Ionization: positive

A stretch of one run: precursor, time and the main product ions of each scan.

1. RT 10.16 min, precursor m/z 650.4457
156.0754:7 217.1012:7 241.2551:7 243.0886:11 309.2518:6 313.1400:10 323.1437:6 425.1819:10 476.2285:7 489.3144:8 524.8659:7 557.8766:7 564.5840:8 615.0297:8 629.5842:6 631.4195:7 640.4293:8 647.4686:22 648.4548:11 648.4976:15 648.7881:6 650.4437:100

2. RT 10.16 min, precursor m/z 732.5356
85.1056:2 214.1486:2 283.2599:3 488.2652:2 706.4671:2 707.9722:2 708.4893:2 727.1829:2 729.3025:3 729.3853:4 729.4947:100 729.9986:62 730.1672:4 730.4984:49 730.7203:2 730.9962:19 732.5399:34

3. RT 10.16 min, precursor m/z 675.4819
135.0845:5 186.1203:8 217.0889:6 276.0562:5 276.1819:9 305.0970:7 309.2793:23 314.9369:6 377.2526:6 385.1026:6 447.2746:6 460.4058:5 526.3409:7 540.9095:6 612.9344:6 671.9769:6 672.4612:73 672.9628:100 673.3351:6 673.4659:36 673.8105:8 675.4863:79

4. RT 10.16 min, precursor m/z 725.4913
179.1212:11 309.2776:12 373.2344:9 383.2651:9 484.3468:9 551.3750:10 583.4218:11 630.0253:9 637.4413:10 685.4358:100 685.9720:13 686.4382:38 687.4399:12 694.9695:16 706.5096:10 721.9750:11 722.5097:14 723.3074:14 723.3854:9 723.4863:19 723.5526:13 723.8401:10

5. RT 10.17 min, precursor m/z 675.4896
90.9747:10 233.0702:9 245.1365:7 306.2267:11 309.2859:21 310.2819:8 344.8974:13 398.2635:9 451.3643:9 465.7555:8 481.8648:7 524.8366:10 615.1527:13 668.4188:10 672.1265:9 672.4640:57 672.7933:8 672.9595:100 673.4642:78 673.5344:13 673.9609:18 675.4828:82

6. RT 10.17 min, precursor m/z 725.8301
305.8784:18 309.2848:19 310.2812:13 313.1700:14 347.1796:15 439.8982:14 440.2061:18 532.7280:16 652.9579:14 670.4644:14 685.4346:100 686.4475:60 688.4814:21 722.4805:19 722.9052:15 722.9857:19 723.0423:18 723.3082:20 723.4983:32 723.5815:22 724.0106:32 725.8336:79

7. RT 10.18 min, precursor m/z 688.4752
175.1296:3 310.2891:2 351.2159:2 540.7086:2 559.9080:2 601.8034:2 633.0184:2 654.2517:2 684.9989:2 685.4661:100 685.8690:3 685.9675:81 686.4619:41 686.9733:10 688.4711:26

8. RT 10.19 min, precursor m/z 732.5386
108.0864:2 237.1118:3 335.2731:3 501.2911:2 506.3333:3 526.3610:3 594.3931:3 643.1015:4 651.4778:4 665.4956:3 669.8305:3 672.4681:5 694.9631:2 717.3212:3 728.4399:3 729.4959:100 729.9210:3 729.9962:88 730.1596:3 730.5026:38 731.0063:21 732.5386:74

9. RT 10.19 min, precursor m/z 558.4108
85.0269:5 194.0251:4 195.9942:6 209.1039:7 210.0680:5 226.9550:4 235.0311:5 268.0005:4 288.9282:4 343.0001:4 363.1957:5 394.3018:6 403.1729:6 415.2673:4 431.1704:4 486.2036:5 501.2068:4 514.9769:4 555.3552:9 555.4778:4 555.8637:8 558.4136:100

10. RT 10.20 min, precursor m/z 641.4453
124.0904:5 126.0742:4 175.1327:4 200.9753:5 278.9316:5 309.2762:6 323.1238:7 351.2242:6 403.2248:6 509.3110:5 592.0665:5 594.9124:6 621.0697:6 635.0645:5 637.4509:8 637.9658:6 638.4538:14 639.1070:16 639.2803:6 639.3268:8 639.4402:9 641.4406:100

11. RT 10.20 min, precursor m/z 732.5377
80.9450:3 100.0790:3 147.0022:3 221.1130:3 285.8549:3 300.2968:3 302.1939:3 467.8125:3 688.3953:3 707.4898:3 708.4875:3 721.0030:3 729.1649:4 729.2868:3 729.4975:77 729.8069:6 729.9965:100 730.4001:3 730.4973:70 730.8052:4 731.0041:18 732.5365:80

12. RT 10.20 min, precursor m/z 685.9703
121.1543:9 239.0935:7 284.2909:6 309.2805:16 381.6544:7 398.9630:6 399.9357:8 442.9860:7 520.3366:6 522.2392:6 552.0253:6 650.4367:8 659.4339:7 681.5980:6 682.4649:9 682.9876:9 683.4332:11 683.5101:6 683.5780:6 683.8106:7 684.3590:8 685.9745:100

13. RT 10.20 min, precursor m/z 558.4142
81.0197:7 134.9635:5 144.1028:5 175.1099:5 193.0806:5 210.9811:5 219.0649:6 224.1011:6 246.9394:5 253.1794:5 314.1709:5 339.1412:7 370.3524:5 391.2232:6 397.1794:5 399.1422:5 409.0839:5 429.2319:7 494.3332:5 553.2439:5 555.3228:7 558.4116:100

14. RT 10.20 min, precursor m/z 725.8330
117.0891:9 135.0114:9 141.0947:9 215.1430:15 257.0218:10 306.2405:8 309.2818:14 335.1447:7 375.1834:7 437.7680:7 439.2093:8 551.3229:13 685.4421:49 686.4355:35 702.9465:7 706.1640:7 722.0059:7 723.0217:14 723.4740:17 723.9963:7 724.0307:8 725.8304:100

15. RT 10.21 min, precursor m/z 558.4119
123.0765:4 137.0561:5 158.9508:4 213.0587:4 255.1263:3 271.1080:4 307.1521:4 313.1458:7 341.1705:3 351.9758:4 356.9990:3 423.2379:3 429.2830:4 493.2830:4 510.7056:3 530.2896:4 555.2811:4 555.3576:8 556.2836:4 556.3724:5 556.4600:3 558.4097:100

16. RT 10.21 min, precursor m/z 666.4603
195.0925:6 206.0745:5 260.9449:4 269.0705:4 284.2656:6 323.3419:4 374.2696:5 459.7888:7 495.2522:4 521.3326:6 532.0240:6 538.0639:4 540.3257:4 558.9227:4 573.3803:5 621.4320:6 662.5036:5 663.3498:6 663.4537:83 663.9586:100 664.4630:65 666.4604:83

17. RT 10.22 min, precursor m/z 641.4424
123.0416:10 152.0764:8 188.1005:9 261.1534:7 273.1113:7 285.2943:7 354.9523:7 358.9783:9 402.3304:7 542.8772:9 621.8165:10 624.4384:10 637.6625:11 637.7632:8 637.9742:17 638.1397:9 638.4711:17 638.9588:11 639.0956:7 639.4061:9 639.4814:9 641.4424:100

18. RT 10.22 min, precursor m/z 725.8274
99.0775:7 206.1377:9 299.2840:6 309.2760:6 325.2150:6 441.0980:5 663.4525:5 685.4338:43 686.4328:14 687.4371:7 695.4883:10 697.9950:5 718.1931:5 722.4916:13 722.5487:5 723.1754:6 723.3016:7 723.4943:15 723.8088:6 724.0288:7 724.1684:14 725.8341:100

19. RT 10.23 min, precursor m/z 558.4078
137.0604:3 173.0756:2 181.0868:5 184.1084:2 188.9992:2 226.9525:3 235.1157:3 242.1108:2 258.9740:2 305.1694:2 317.1429:2 351.1341:2 375.2516:2 390.9332:2 497.3091:2 505.3360:5 524.1702:2 544.9506:2 555.2747:4 555.3714:4 556.4077:3 558.4105:100

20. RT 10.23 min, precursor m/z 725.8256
86.0946:6 273.1523:9 299.0602:6 365.2491:6 375.3598:8 429.2717:7 495.4408:6 554.3739:6 685.4371:26 686.4421:9 687.4423:8 694.4748:7 698.0266:7 706.1429:8 722.5203:18 723.3015:9 723.4735:6 723.8384:11 723.9931:10 724.1550:8 724.2047:14 725.8275:100

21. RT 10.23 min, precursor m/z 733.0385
81.0655:4 261.1394:4 277.1398:4 338.2011:4 398.9604:5 399.2074:4 488.2817:4 663.4597:7 674.9446:4 711.1404:5 711.4830:4 728.7857:4 729.4968:49 729.9947:63 730.1821:8 730.4955:28 730.8150:6 730.9968:12 731.0680:5 731.1595:4 731.5035:15 733.0347:100

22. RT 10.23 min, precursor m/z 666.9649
137.0660:5 173.0780:6 196.0735:6 233.1608:5 258.9930:6 306.1353:5 383.1399:5 489.0200:5 495.2709:6 531.3347:6 589.3808:6 628.2272:7 663.4566:100 663.5732:7 663.9566:78 664.0263:5 664.4625:40 664.5186:6 664.9352:10 665.3856:6 665.4511:24 666.9619:32

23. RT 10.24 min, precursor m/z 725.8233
99.0809:4 235.1536:3 299.2903:3 397.1790:3 429.2310:3 439.2032:3 495.2756:3 571.7386:5 663.4658:4 685.0112:4 685.4375:15 686.4442:4 694.4800:3 708.7827:3 722.5104:13 722.9801:4 723.3575:4 723.4161:4 723.5078:8 723.8295:5 724.1638:6 725.8269:100

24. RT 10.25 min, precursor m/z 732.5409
157.1176:3 345.0417:3 663.4589:4 686.9572:4 710.7949:3 711.4642:6 717.2365:4 724.9727:3 728.4819:3 728.9714:3 729.3433:3 729.4913:48 729.9955:42 730.0853:4 730.1547:7 730.3352:3 730.3892:4 730.4941:28 730.5435:3 730.8346:7 730.9862:8 732.5353:100

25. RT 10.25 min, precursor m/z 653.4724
162.9834:9 163.1116:11 193.0794:9 211.0961:9 289.0929:10 290.7191:12 292.9344:7 299.2421:10 310.2883:9 380.9741:8 407.1678:7 513.9156:9 531.2690:8 562.9684:8 592.9607:9 600.3987:9 628.9448:11 632.7835:16 650.4396:30 650.9400:36 651.4500:18 653.4733:100

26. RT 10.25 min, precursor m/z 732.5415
157.9822:2 170.0594:2 278.9197:2 385.7573:2 422.3467:2 465.3555:2 563.0265:2 650.4461:2 684.0161:2 710.8008:3 711.1284:6 721.5392:2 723.7002:2 728.4788:3 728.9854:5 729.4908:31 729.9969:20 730.1707:3 730.4952:26 730.8225:6 730.9966:7 732.5363:100

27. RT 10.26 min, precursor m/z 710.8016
123.0396:5 215.1511:13 217.1007:7 258.1600:7 283.2472:5 311.2821:5 453.0071:6 467.3053:5 663.3105:6 671.7714:5 677.4286:5 685.4708:6 700.1624:6 700.4674:5 706.9778:12 707.4816:87 707.7902:7 707.9821:100 708.4891:42 708.9841:30 709.1289:10 710.8022:51

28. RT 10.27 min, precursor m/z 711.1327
123.0390:8 186.1262:8 189.0076:7 217.0723:8 255.9869:6 283.1733:6 283.2678:8 287.2020:6 293.2253:7 429.2928:7 474.3058:6 605.0161:7 707.4792:93 707.9161:6 707.9817:70 708.0591:19 708.4930:34 709.0037:19 709.1487:15 709.4008:11 709.4907:34 711.1346:100

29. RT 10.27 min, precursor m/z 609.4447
120.9935:10 151.1066:6 211.0898:6 225.0717:5 249.9263:6 265.0491:8 279.0621:6 281.0861:6 283.2593:5 299.1415:6 303.1253:9 340.0840:6 351.2371:5 514.5367:5 566.2642:7 588.8867:6 595.3796:6 606.2249:5 606.4394:6 606.9449:6 607.3910:7 609.4449:100

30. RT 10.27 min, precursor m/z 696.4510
89.0616:8 99.0910:7 141.1856:9 184.9695:8 204.0211:8 211.0668:9 294.8872:12 294.9473:11 309.1394:12 367.2331:14 436.9253:8 463.2242:7 493.3615:9 557.2300:10 602.2399:12 651.2802:11 692.9810:29 693.4893:29 693.9773:18 694.4802:38 694.7971:8 696.4569:100

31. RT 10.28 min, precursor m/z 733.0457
76.0757:5 81.0284:6 168.9968:4 189.1079:4 347.0001:5 433.3911:4 502.9550:4 657.3795:4 662.9603:4 667.3131:5 707.4891:7 710.7802:4 711.1299:4 728.9026:4 729.5019:18 729.9997:22 730.1606:8 730.4930:22 730.8170:4 731.3954:4 731.4692:4 733.0386:100

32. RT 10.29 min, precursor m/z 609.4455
81.0280:5 137.0553:4 169.1908:5 193.0821:5 194.1501:6 203.0603:6 228.1328:5 293.1324:9 323.1510:7 438.2426:5 453.0417:5 473.2085:5 483.9409:5 525.2858:6 572.6880:6 591.3848:6 606.4131:7 606.5015:5 606.9190:4 607.4281:15 607.9280:4 609.4432:100

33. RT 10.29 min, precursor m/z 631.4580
147.0112:5 192.0294:5 225.0316:5 239.0843:6 277.7173:6 287.0716:7 299.3437:4 311.1508:5 329.0077:5 345.1487:4 351.2243:5 429.4171:5 511.2555:7 566.9959:5 609.4077:6 611.3635:6 627.9326:5 628.4284:13 629.3420:7 629.4401:5 629.9009:6 631.4598:100

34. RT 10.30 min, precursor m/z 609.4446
123.0355:3 147.1154:3 161.0133:2 211.0623:3 227.2386:3 268.1248:3 309.2915:3 329.1572:3 355.2819:3 365.8845:3 400.8900:2 411.0870:2 494.9549:2 515.3971:3 563.2893:2 598.4503:5 606.4042:8 606.4577:3 606.9158:10 607.2989:3 607.3947:3 609.4430:100

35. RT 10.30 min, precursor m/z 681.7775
175.1462:14 177.0138:12 217.0843:13 217.1100:12 303.1751:16 409.1169:16 409.7919:12 429.2448:12 451.3887:23 537.2915:13 616.6660:16 637.0753:14 657.4578:16 661.6948:24 663.4863:14 679.4540:25 679.4950:27 679.7935:20 679.9828:29 680.1065:13 680.1397:13 681.7802:100

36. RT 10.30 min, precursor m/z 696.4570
216.0998:8 243.1170:12 351.8726:9 356.9397:9 361.2038:10 459.4154:11 511.3184:9 566.2627:8 592.1014:11 681.4573:9 682.7704:10 688.3906:10 692.9708:44 693.2976:8 693.5200:10 693.6818:10 693.9845:21 694.3676:9 694.4736:29 694.5460:23 694.8073:9 696.4533:100

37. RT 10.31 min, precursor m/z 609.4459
85.1046:3 168.0086:3 207.0976:2 217.0848:2 227.2421:3 255.1544:2 262.8344:2 291.0052:3 309.1095:3 335.1982:3 376.3360:2 380.2548:3 447.3028:2 493.2369:2 569.9658:2 572.4022:2 606.4208:5 606.9242:3 607.2190:4 607.4104:4 607.9445:2 609.4470:100

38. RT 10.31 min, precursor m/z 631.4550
111.1137:5 216.9220:5 228.0619:5 253.0106:6 291.1644:5 292.9278:5 315.0780:5 351.1893:5 357.3306:5 387.2322:7 394.1893:4 455.9596:5 515.4833:6 611.3174:6 628.4352:11 628.9441:9 629.0938:6 629.4061:8 629.4426:11 629.6870:5 629.7576:5 631.4589:100

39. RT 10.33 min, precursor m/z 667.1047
101.0981:12 176.7933:14 237.1070:12 270.9870:14 283.2617:17 341.3088:11 355.2270:12 429.7834:12 455.9810:13 608.3958:20 609.4432:12 640.4243:14 642.0544:13 647.0994:12 647.4402:12 663.4519:28 663.9561:47 664.3632:16 664.4551:56 665.2798:15 665.4709:42 667.1077:100

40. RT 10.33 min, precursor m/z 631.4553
81.0716:6 183.0070:8 278.9352:6 293.1376:5 364.2982:10 400.7722:10 481.2531:6 504.9709:6 570.0120:10 587.0103:5 595.0536:6 620.4484:6 627.6541:5 628.0868:7 628.7280:6 628.7598:7 628.9386:9 629.0865:12 629.3574:8 629.4841:6 629.7678:9 631.4603:100

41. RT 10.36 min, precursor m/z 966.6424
87.0787:6 89.0574:6 157.1363:8 311.2905:9 329.2245:6 357.0625:6 533.3616:9 587.4270:6 629.8734:7 669.0283:8 785.4956:6 807.5718:7 874.4092:8 879.1327:6 880.0803:7 882.0930:6 884.6180:6 935.0699:6 941.2778:6 962.7079:8 963.6849:11 966.6447:100

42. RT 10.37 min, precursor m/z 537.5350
111.0908:3 123.0428:3 194.0676:3 194.0952:3 209.0770:3 215.0299:3 225.0564:3 265.9688:3 281.2976:21 282.2792:58 283.2805:32 289.7901:3 299.3037:24 300.3119:5 319.1230:3 353.2003:3 456.8531:3 489.8143:3 501.7570:3 534.3777:3 535.3196:8 537.5379:100

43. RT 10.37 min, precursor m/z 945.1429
169.0433:7 173.0726:5 396.0685:6 604.6423:6 693.4779:7 704.0060:5 721.9878:5 732.0673:6 737.4422:5 828.1301:5 859.0675:6 884.5634:5 888.0190:5 909.5660:5 931.3729:7 940.6312:12 940.7388:7 942.1365:6 942.6665:16 943.1745:9 943.6334:17 945.1370:100

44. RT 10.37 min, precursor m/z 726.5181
244.1661:8 261.1689:8 268.1222:8 331.1888:7 345.9731:8 467.3117:7 516.3397:7 583.3947:13 655.7681:8 685.4297:22 686.4291:19 702.7822:10 708.6614:7 723.0050:8 723.0940:9 723.5165:27 723.8266:8 724.1574:8 724.5109:17 724.7631:9 724.8672:7 726.5104:100

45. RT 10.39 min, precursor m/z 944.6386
145.1232:7 283.2597:6 366.9971:6 371.1100:6 510.3265:8 758.7535:7 859.5848:6 863.8930:7 865.6070:7 885.6343:7 898.6135:6 899.3732:7 902.6116:7 909.0910:6 918.6138:9 934.6135:6 940.6180:10 940.6667:11 941.1124:9 942.1489:12 942.6660:9 944.6393:100

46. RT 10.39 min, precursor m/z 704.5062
107.9630:7 148.0276:7 164.0814:7 175.1368:12 229.0800:8 245.1108:7 265.1097:8 299.2453:7 323.1418:7 383.0140:8 519.2206:8 629.4745:8 667.4175:7 692.3583:7 698.2385:7 700.9263:8 701.3514:10 701.4929:14 701.9873:10 702.2203:10 702.4738:21 704.5104:100

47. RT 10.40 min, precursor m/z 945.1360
213.1098:12 251.0070:9 266.9643:9 283.2642:9 311.1672:11 344.9997:8 684.0718:9 811.5578:11 845.5729:10 852.7125:12 884.8334:9 885.6099:9 898.8764:11 901.6293:12 906.1140:10 917.6026:12 941.5981:19 942.1129:12 942.1800:21 942.2315:9 943.5901:12 945.1323:100

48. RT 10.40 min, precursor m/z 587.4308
83.0612:7 90.9813:7 133.0999:8 137.0627:12 190.8952:6 253.1143:6 290.9122:7 303.1248:8 306.2330:11 310.3159:11 331.1156:6 352.9022:7 518.0037:6 527.2890:6 529.4567:7 568.0131:8 584.7188:10 585.2940:6 585.4138:12 585.5369:7 585.9125:12 587.4281:100

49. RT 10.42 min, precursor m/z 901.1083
157.9336:7 180.9905:7 369.2586:7 763.1740:7 778.6058:10 795.5488:7 814.0702:7 816.0563:7 840.3874:9 841.9243:8 851.2509:10 866.0837:7 897.1014:9 897.9888:11 898.1237:13 898.3719:21 898.6302:15 898.8253:8 899.0742:7 899.1505:12 899.3911:8 901.1096:100

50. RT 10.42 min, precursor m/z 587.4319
123.0796:4 132.9883:4 137.1099:4 153.0585:7 159.0049:6 217.1079:4 227.2318:4 266.1056:5 268.1222:4 273.0765:5 299.2939:4 369.2391:6 419.1448:4 459.0106:4 543.9769:6 558.0115:5 559.0208:6 584.7278:5 585.2587:5 585.3879:9 585.4567:4 587.4321:100

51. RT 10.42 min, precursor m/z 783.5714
183.2127:9 209.0760:8 216.0098:8 291.2146:9 320.1919:9 438.2911:9 554.8798:8 640.9092:9 709.4900:9 726.1503:11 772.0432:10 779.3591:9 779.5341:10 779.5769:14 780.0107:12 780.5300:14 781.3619:12 781.5223:27 781.7352:9 781.8022:8 782.0248:10 783.5668:100

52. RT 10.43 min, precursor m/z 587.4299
113.1318:3 173.0725:4 183.2057:3 253.1055:4 267.1675:5 311.3091:5 329.1392:3 367.2130:3 442.3225:2 474.0600:2 495.8087:4 504.3229:3 517.1407:3 520.7252:3 558.0203:4 584.4079:4 584.9295:3 585.0653:4 585.3522:6 585.3948:3 585.4520:7 587.4292:100

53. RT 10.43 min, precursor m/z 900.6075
283.2633:11 287.1493:5 311.3004:5 357.0020:8 429.2041:5 487.2170:5 778.5402:6 779.1882:6 790.5319:6 833.7775:6 841.5646:5 842.2477:6 842.5737:6 845.5306:6 896.8771:5 897.0965:10 897.1642:6 897.5941:6 898.0956:7 898.1851:7 898.6135:25 900.6078:100

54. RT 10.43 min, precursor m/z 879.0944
136.1202:9 217.1053:44 283.2685:9 301.1658:8 318.2573:9 355.3492:11 512.6685:9 638.6204:8 703.3349:12 705.5154:11 716.9992:9 815.5467:12 841.1125:9 851.9428:10 860.6364:10 861.2698:8 873.6410:9 875.9071:12 876.0954:10 877.1094:18 877.5010:16 879.0961:100

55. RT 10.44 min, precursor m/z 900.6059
299.1166:5 311.2970:7 601.3762:6 610.0722:6 668.3428:8 688.4311:6 841.9245:6 842.4611:6 842.9386:8 851.4392:5 863.0547:5 884.3607:5 896.6224:7 897.1149:7 897.1732:5 897.6780:6 898.1215:8 898.3768:7 898.6205:20 898.8738:7 899.0659:5 900.6052:100

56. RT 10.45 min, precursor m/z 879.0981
101.0616:5 173.0780:5 217.1052:18 218.1095:10 283.2658:6 321.2433:6 353.1848:6 523.0103:5 584.3718:6 605.3344:6 792.5551:5 796.5284:7 824.5866:5 850.7808:7 856.2367:7 863.2202:6 871.6575:5 875.5914:9 876.1277:10 876.5908:10 877.1019:8 879.0943:100

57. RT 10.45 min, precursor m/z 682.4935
147.0275:6 158.0187:6 225.1115:6 259.1184:9 277.1328:5 286.9532:5 297.1352:5 311.2816:9 323.1966:5 354.3372:5 361.1994:7 387.0442:5 451.0299:5 457.2023:5 487.6617:10 501.0045:6 551.2340:5 612.2853:5 667.4698:8 679.3365:20 679.4136:9 682.4933:100

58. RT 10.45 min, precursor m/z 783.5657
178.1300:6 265.1407:5 266.9153:6 309.1538:7 364.7912:5 387.7608:6 437.2733:6 658.3799:7 716.4467:7 719.7153:6 737.5027:7 768.0087:5 779.5718:8 780.0624:6 780.5317:9 781.1794:6 781.3391:11 781.5405:30 781.5841:18 781.9373:13 782.0601:10 783.5690:100

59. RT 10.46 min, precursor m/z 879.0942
133.0858:4 199.1256:4 217.1070:5 283.2645:5 430.8833:5 512.0018:6 544.8610:4 555.1271:5 573.3945:4 714.9857:5 753.0029:4 794.0686:4 822.1672:5 851.3461:5 855.0991:4 875.5931:6 876.0446:5 876.0906:4 876.1600:8 876.6349:11 877.0982:7 879.0956:100

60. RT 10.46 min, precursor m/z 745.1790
136.1141:10 235.0295:11 236.0899:9 247.1547:12 311.8789:17 339.1352:10 344.9016:10 363.2004:9 389.2483:10 400.7665:10 408.2581:9 543.3336:12 554.3834:9 561.3959:10 602.9559:9 692.9735:9 725.8317:9 741.8207:12 742.4171:11 743.0052:15 743.2076:9 745.1796:100

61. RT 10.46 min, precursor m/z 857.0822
83.0848:9 109.0952:8 115.0741:8 270.2128:9 293.6901:8 309.2852:9 311.1539:8 327.2306:8 547.0617:9 609.7445:8 729.4898:12 773.0278:12 776.5616:10 785.0737:10 827.5520:10 853.1063:11 854.0816:22 854.5573:17 854.5983:17 855.2834:13 855.3477:10 857.0838:100

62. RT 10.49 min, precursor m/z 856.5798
241.2411:5 243.0113:5 393.1991:5 403.2083:6 427.2538:6 533.3358:5 587.9384:7 638.4479:8 681.9266:6 704.4915:7 726.8357:6 784.5867:5 811.3181:7 811.5495:6 819.0098:7 847.7740:5 850.5426:5 852.2374:7 853.1196:6 854.0864:16 854.6022:21 856.5790:100

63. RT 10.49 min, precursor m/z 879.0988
217.1106:7 283.2605:20 293.1857:8 295.1472:8 306.1826:7 311.2996:13 410.2695:8 454.2872:12 529.0417:8 587.4247:11 594.8135:8 667.7941:7 739.4293:8 796.0593:8 799.0463:7 840.3138:8 841.0571:10 874.8243:8 876.0577:9 877.1081:26 877.2659:10 879.0983:100
